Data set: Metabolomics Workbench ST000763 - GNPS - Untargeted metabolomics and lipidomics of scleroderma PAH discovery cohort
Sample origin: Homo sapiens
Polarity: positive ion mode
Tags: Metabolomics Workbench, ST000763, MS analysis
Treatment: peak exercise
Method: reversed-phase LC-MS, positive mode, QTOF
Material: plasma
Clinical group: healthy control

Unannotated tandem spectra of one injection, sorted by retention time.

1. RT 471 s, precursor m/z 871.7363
813.6828 100
871.7391 61
184.0735 14
811.6661 7
766.6536 7
784.6589 4

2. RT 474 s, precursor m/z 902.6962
902.6938 100
801.6827 20
184.0731 10
844.6690 4
815.6958 2
802.6835 2
823.6697 2
603.5399 1
843.6658 1
840.6328 1

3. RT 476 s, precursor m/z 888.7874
801.6813 100
184.0735 14
888.7791 8

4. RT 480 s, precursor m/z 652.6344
617.5486 100
355.3233 81
337.2731 78
59.0622 50
355.2866 30
379.2811 22
634.6210 13
435.3485 12
576.5775 11
575.4964 11
635.5591 10
263.2368 10
547.4879 10
519.4509 8
616.6225 8
339.2890 7
407.3190 7
634.6500 6
353.2760 5
236.2384 5
373.3359 4

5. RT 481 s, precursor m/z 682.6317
682.6284 100
88.1135 22
665.4576 16
664.6198 7
646.6147 5
609.4001 4
647.5596 4
339.2905 3
577.5703 3
369.3556 2
553.3409 2
497.2706 2
665.5594 2
298.2749 2
59.0628 2
89.1148 1
282.2788 1
60.0839 1
664.4594 1
576.5792 1
609.4455 1
151.0826 1

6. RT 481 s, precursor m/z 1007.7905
1007.7931 100
617.5118 97
413.2683 68
947.6537 7

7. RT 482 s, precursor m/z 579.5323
579.5335 100
561.5803 18
266.2851 9
267.2879 8
313.3276 3
312.3289 3
561.5278 2
284.2971 1
285.2989 1
253.2533 1
263.2302 1
337.2762 1

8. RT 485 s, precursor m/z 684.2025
684.1984 100
429.0899 28
341.0139 22
355.0673 8
221.0818 6
207.0393 5
281.0540 5
147.0688 4
666.4902 3
295.0992 2
266.9940 1

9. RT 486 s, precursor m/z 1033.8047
643.5273 100
1033.7950 61
413.2667 33
837.6710 10
838.6675 10

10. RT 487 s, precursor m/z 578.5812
578.5880 100
266.2858 20
560.5701 17
560.5864 12
312.3275 10
284.2920 5
531.4028 3
342.3151 1

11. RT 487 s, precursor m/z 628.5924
628.5984 100
593.5450 34
264.2696 11
340.2943 7
262.2565 6
328.2948 6
611.5658 4
341.2968 4
329.2929 4
411.3393 3
339.2861 3
341.2863 3
369.3320 3
327.2952 2
610.5913 2
339.3002 2
610.6201 2
262.2425 2
299.2563 2

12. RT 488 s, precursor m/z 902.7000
902.6927 100
815.6989 89
184.0742 16
843.6122 5

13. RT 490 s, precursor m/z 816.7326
184.0733 100
185.0763 37
798.6935 17
814.0929 8
125.0008 4

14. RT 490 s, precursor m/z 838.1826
778.6057 100
779.6105 68
654.6144 65
838.1812 29
655.6190 28

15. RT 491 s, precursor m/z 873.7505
815.6997 100
873.7496 25
184.0733 13

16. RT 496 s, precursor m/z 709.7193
709.7141 100
88.1134 22
102.1286 9
622.6122 7
610.6066 5
692.4826 5
590.5768 4
592.6033 3
373.2724 2
59.0629 2
594.5618 2
604.6074 2
664.6171 2
692.5137 2
445.3511 2
608.6115 1
650.5104 1
632.6411 1
610.5864 1
608.3978 1
89.1206 1
580.3566 1

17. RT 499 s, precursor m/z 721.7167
721.7187 100
88.1138 24
616.6013 13
634.6138 5
262.2530 3
580.5392 2
451.2218 1
598.5932 1

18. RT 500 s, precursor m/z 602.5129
602.5209 100
88.1135 45
585.4606 6
567.5225 3
384.3274 2
170.1223 2
416.2601 2

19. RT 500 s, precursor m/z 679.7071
679.7076 100
616.6016 85
661.6372 51
88.1140 33
634.6138 30
262.2526 27
620.5425 21
511.2501 21
567.3113 19
644.5563 18
581.5368 18
623.3705 16
455.1836 15
492.4144 13
382.3308 10
278.2885 9
662.6263 8
250.2531 8
380.3225 8
464.3762 7
619.5417 7
337.2676 6

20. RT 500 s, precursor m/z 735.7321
735.7330 100
88.1134 14
102.1285 11
675.5896 9
648.6265 4
636.6215 4
618.6055 4
630.6171 3
616.5981 3
618.6302 2
617.6135 2
262.2511 2
616.6234 1
717.5127 1
263.2576 1
648.6019 1
600.6369 1
675.4757 1
101.1088 1
619.5196 1
634.6239 1
264.2730 1

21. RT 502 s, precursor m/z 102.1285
102.1286 100
60.0477 58
60.0842 33
58.0687 7
74.0985 3

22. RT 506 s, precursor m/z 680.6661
680.6647 100
59.0636 13
663.4541 6
381.3008 5
604.6054 4
383.3131 3
463.3814 3
519.4438 2
662.6465 2
607.3888 2
551.3281 2
622.6184 1
495.2655 1
603.5366 1
264.2682 1
409.3303 1
663.5504 1

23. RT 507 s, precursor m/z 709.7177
709.7153 100
88.1139 40
604.6021 22
622.6099 10
264.2677 3

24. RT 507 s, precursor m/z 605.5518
264.2702 100
265.2719 83
587.5970 51
236.2385 36
237.2409 27
575.5928 14
282.2800 12
283.2836 11
252.2685 10
250.2518 9
253.2721 7
254.2495 6
251.2600 5
341.3649 5

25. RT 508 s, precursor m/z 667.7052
632.5687 100
368.3233 30
340.2918 28
367.3206 26
339.2908 25
604.5975 19
649.6303 17
650.5802 14
667.7123 9
622.6126 7
88.1145 7
370.3501 4

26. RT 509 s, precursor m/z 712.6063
712.6072 100
677.5660 70
88.1131 23
339.2869 17
605.5457 16
413.3269 10
607.6265 5
341.3063 4
267.2722 4
369.3435 3

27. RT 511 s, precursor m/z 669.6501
634.5856 100
370.3416 47
340.2939 44
369.3370 39
339.2894 36
652.5958 15

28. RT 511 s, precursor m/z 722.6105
369.3528 100
722.6044 82
607.5676 23
687.5762 15
319.2268 9
705.4990 7
301.2200 7
605.6018 6
581.5482 5
451.2119 4

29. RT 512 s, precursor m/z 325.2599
88.1140 100
238.1568 24
242.1843 24
308.2618 17
283.1719 12
224.0961 11
208.1679 10
180.1774 9
242.1492 6
283.1786 6
241.1301 6
224.1769 6
196.1471 5

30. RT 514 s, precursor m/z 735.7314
735.7335 100
88.1137 25
630.6180 17
648.6290 7
618.6143 3
262.2534 2
636.6287 2
612.6089 1

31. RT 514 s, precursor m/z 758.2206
758.2210 100
281.0524 12
503.1094 12
429.0874 7
184.0737 7
355.0675 5
341.0191 4
415.0429 4
673.5794 3
221.0861 2
147.0655 1
474.9968 1
207.0384 1
673.6306 1
741.1830 1
326.9695 1
496.3423 1
696.5556 1
267.0081 1

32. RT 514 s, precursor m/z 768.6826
768.6802 100
389.3025 29
282.2783 24
627.5336 21
545.4568 15
88.1143 13
471.3464 12
184.0737 8
751.6213 8
525.3840 6
579.5312 6
750.5382 5
363.2879 5
686.5960 5
706.5845 4
686.6096 4
766.1373 4
751.5419 4
733.6576 4
308.2918 4
578.5203 3
102.1279 3

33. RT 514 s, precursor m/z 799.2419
799.2510 100
391.2832 54
392.2898 47
149.0239 13
279.1614 8
280.1608 8
184.0721 6
59.0671 6
739.5118 6
167.0315 3
739.4339 3
168.0285 3
261.1440 2
150.0273 2
113.1366 2

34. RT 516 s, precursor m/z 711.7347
711.7308 100
88.1137 30
624.6254 14
606.6174 7

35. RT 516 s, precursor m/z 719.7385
719.7338 100
88.1139 28
632.6315 10
651.6465 5
618.6229 4
702.5720 3
283.2801 2
369.3479 2
282.2844 2
618.6017 1

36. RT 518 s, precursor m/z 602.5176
602.5151 100
88.1133 50
265.2690 8
212.1424 6
264.2672 6
212.1737 3
145.0969 2

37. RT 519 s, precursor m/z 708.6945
708.6970 100
59.0636 7
593.4977 7
691.4849 7
88.1132 6
369.3435 5
593.5688 5
386.3568 5
691.5889 4
691.5629 4
690.6263 4
549.4781 4
385.3532 4
102.1287 3
387.3520 3
645.6248 3
691.6578 2
650.6481 2
593.5999 2
673.5936 2
667.2056 2
593.5394 2

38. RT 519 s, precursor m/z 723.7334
723.7326 100
88.1134 46
618.6194 29
636.6287 13
264.2669 5
370.3554 3
369.3504 2
600.6071 2

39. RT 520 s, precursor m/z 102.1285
102.1295 100
60.0482 42
60.0848 38
58.0686 7
74.0989 5

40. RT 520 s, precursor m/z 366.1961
279.0932 100
88.1135 54
366.2014 29
201.0479 12
223.1094 5
223.0775 5
349.2788 5

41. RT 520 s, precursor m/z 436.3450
436.3429 100
391.2854 75
149.0228 47
167.0354 18
88.1134 12
102.1296 10
419.3318 8
419.3095 7
279.1600 7
349.2355 4
349.1880 3
71.0898 3
261.1465 3

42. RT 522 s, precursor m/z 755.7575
755.7632 100
88.1143 26
673.6260 26
668.6556 21
697.5911 9
670.5948 7
614.5496 6
365.1498 6
673.5869 5
74.0980 4
697.6287 4
738.6075 4
654.6064 3
650.6547 3
668.6140 3
642.6564 2
611.9013 2
580.5198 2
693.6667 2
579.5348 2
496.4327 1
365.1244 1

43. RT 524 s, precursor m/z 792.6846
792.6838 100
88.1133 18
607.5543 6
607.5809 4
387.2878 3
493.4036 2
308.2902 2
732.4285 2
525.3902 1
389.3098 1
306.2812 1
184.0719 1
569.4652 1
790.1635 1
774.5542 1
718.6144 1
651.5622 1

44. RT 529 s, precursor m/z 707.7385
707.7349 100
88.1137 24
620.6342 8
468.4155 5
608.6413 4
639.6431 3
690.5944 3
672.5779 3
592.5757 3
621.6461 3
467.4138 2
690.5568 2
466.3838 1
648.5500 1
647.5476 1
410.3772 1
266.2806 1
523.4651 1
630.5327 1
268.2958 1
602.6130 1

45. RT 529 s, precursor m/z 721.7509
721.7491 100
620.6423 32
88.1143 22
370.3570 20
102.1289 19
451.2333 16
369.3508 16
704.5804 15
661.6127 12
634.6415 10
451.2168 8
661.6472 4
686.6069 4
580.5380 3
634.6801 3
498.4467 3
59.0629 3
347.2931 2
580.5560 2
504.4253 2
424.3520 2
719.2992 1

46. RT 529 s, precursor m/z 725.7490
725.7478 100
88.1139 35
638.6437 15
620.6328 6
357.2031 2

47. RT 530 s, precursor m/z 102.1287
102.1297 100
60.0482 46
60.0848 37
58.0676 11
74.0995 5

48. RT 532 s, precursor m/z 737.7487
737.7472 100
88.1133 69
632.6340 58
650.6451 25
264.2689 10
614.6235 5

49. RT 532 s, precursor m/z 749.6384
632.6333 100
650.6436 33
264.2687 18
614.6202 9

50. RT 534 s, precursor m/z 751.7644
751.7635 100
102.1290 50
632.6332 17
634.6388 10
650.6459 7
264.2689 4
633.6367 4
652.6546 3

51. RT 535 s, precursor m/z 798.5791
391.2833 100
694.6081 30
149.0235 14
711.3763 12
279.1585 8
167.0344 4

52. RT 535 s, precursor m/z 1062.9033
672.6250 100
1062.8990 65
413.2652 11

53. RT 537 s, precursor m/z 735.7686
735.7661 100
518.4291 49
102.1281 40
438.3652 31
440.3825 31
437.3608 23
718.6057 23
602.5195 21
517.4239 19
439.3762 19
436.3515 17
490.4005 14
435.3493 13
546.4612 12
634.6446 11
574.4914 10
464.3842 10
548.4746 9
489.3911 7
492.4102 7
636.6578 5
282.2804 4

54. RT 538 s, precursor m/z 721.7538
721.7540 100
88.1136 39
634.6473 15
616.6371 2
686.6197 2

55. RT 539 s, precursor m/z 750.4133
709.3798 100
750.4048 19

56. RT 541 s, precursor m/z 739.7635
739.7644 100
88.1134 43
652.6599 22
634.6464 10

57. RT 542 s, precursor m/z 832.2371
832.2366 100
772.6064 19
355.0684 16
281.0491 5
503.1046 5
429.0905 3
221.0867 3
514.3541 2
415.0314 2
341.0229 2
184.0733 2
577.1334 2
575.5117 2
649.5260 1
267.0067 1
88.1125 1
674.6462 1
575.4899 1
207.0336 1
521.4467 1
489.3379 1
773.4956 1

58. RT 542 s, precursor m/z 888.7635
853.7254 100
888.7578 60
597.4825 17
575.5001 12
573.4841 6
835.7175 4

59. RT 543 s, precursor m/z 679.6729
679.6770 100
661.6707 76
581.5238 7
644.6111 6
311.1693 5
370.3625 4
662.6353 4
369.3545 4
662.6949 4
294.3184 3
581.5510 3

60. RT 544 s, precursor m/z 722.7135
722.7109 100
59.0628 9
607.5657 8
425.3689 5
646.6503 3
423.3447 3
575.5042 2
463.3756 2
623.6487 2
521.4563 2
603.5390 2
451.3794 2
705.6060 2
369.3517 2
339.2910 2
687.6268 1
704.6890 1
449.3624 1
549.4830 1
452.2278 1
522.5274 1
505.4223 1
